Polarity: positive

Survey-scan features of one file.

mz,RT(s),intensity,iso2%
100.761,675,5.1e0,-
245.887,677,1.9e1,-
114.019,677,1.0e1,-
283.859,677,9.1e0,-
109.969,678,1.5e1,-
313.913,678,1.2e1,-
241.890,679,1.6e1,-
161.974,680,1.8e1,-
186.927,680,1.8e1,-
185.926,680,1.6e1,-
484.401,680,8.1e0,-
291.892,682,2.2e1,-
103.965,682,1.3e1,-
116.976,682,1.1e1,-
303.877,682,8.1e0,-
391.290,682,5.1e0,-
243.890,683,2.6e1,-
100.410,683,7.9e0,-
100.643,683,5.1e0,-
293.888,684,1.6e1,-
281.249,684,9.1e0,-
119.958,684,9.0e0,-
181.930,685,2.0e1,-
108.962,685,1.4e1,-
149.936,685,1.0e1,-
100.106,685,6.1e0,-
118.966,686,7.1e0,-
114.963,687,1.6e1,-
124.967,687,1.6e1,-
184.933,687,1.6e1,-
183.967,687,1.0e1,-
128.032,687,1.0e1,-
135.930,687,6.1e0,-
163.973,687,6.1e0,-
141.957,689,2.7e1,-
178.995,689,2.0e1,-
103.962,689,1.5e1,-
183.927,689,1.3e1,-
155.975,689,1.1e1,-
112.970,689,4.1e0,-
313.907,690,1.7e1,-
128.960,690,1.5e1,-
243.884,691,2.5e1,-
110.017,691,1.3e1,-
149.935,691,1.2e1,-
266.890,691,1.0e1,-
252.860,692,1.9e1,-
295.901,692,1.3e1,-
101.261,692,5.1e0,-
379.313,693,7.1e0,-
100.328,693,6.1e0,-
179.070,693,5.1e0,-
267.903,694,2.0e1,-
241.891,694,9.8e0,-
133.931,695,9.1e0,-
102.095,695,7.1e0,-
185.929,696,2.2e1,-
181.925,696,1.6e1,-
102.131,696,1.1e1,-
114.959,697,1.5e1,-
482.832,697,1.3e1,-
124.961,697,1.3e1,-
108.966,698,1.0e1,-
146.987,698,8.1e0,-
102.955,698,7.5e0,-
111.481,698,3.0e0,-
103.964,699,1.5e1,-
101.073,700,1.6e1,-
109.971,700,1.3e1,-
111.977,700,1.1e1,-
100.760,700,8.1e0,-
335.286,700,7.5e0,-
187.983,700,6.2e0,-
460.819,700,5.1e0,-
125.967,701,2.3e1,-
133.979,701,2.1e1,-
252.863,701,1.7e1,-
254.865,701,1.2e1,-
459.822,701,1.1e1,-
106.906,701,8.9e0,-
110.981,702,1.4e1,-
110.021,702,1.0e1,-
100.158,702,6.1e0,-
100.133,703,4.1e0,-
155.969,704,1.2e1,-
102.100,704,7.8e0,-
259.859,704,7.1e0,-
282.273,704,7.1e0,-
108.023,704,5.7e0,-
153.962,705,2.7e1,-
189.929,705,1.3e1,-
133.976,706,1.3e1,-
441.795,706,9.6e0,-
106.912,706,4.1e0,-
293.887,707,1.6e1,-
126.966,707,1.1e1,-
160.953,707,1.0e1,-
108.961,707,7.2e0,-
176.965,707,6.1e0,-
181.931,708,1.5e1,-
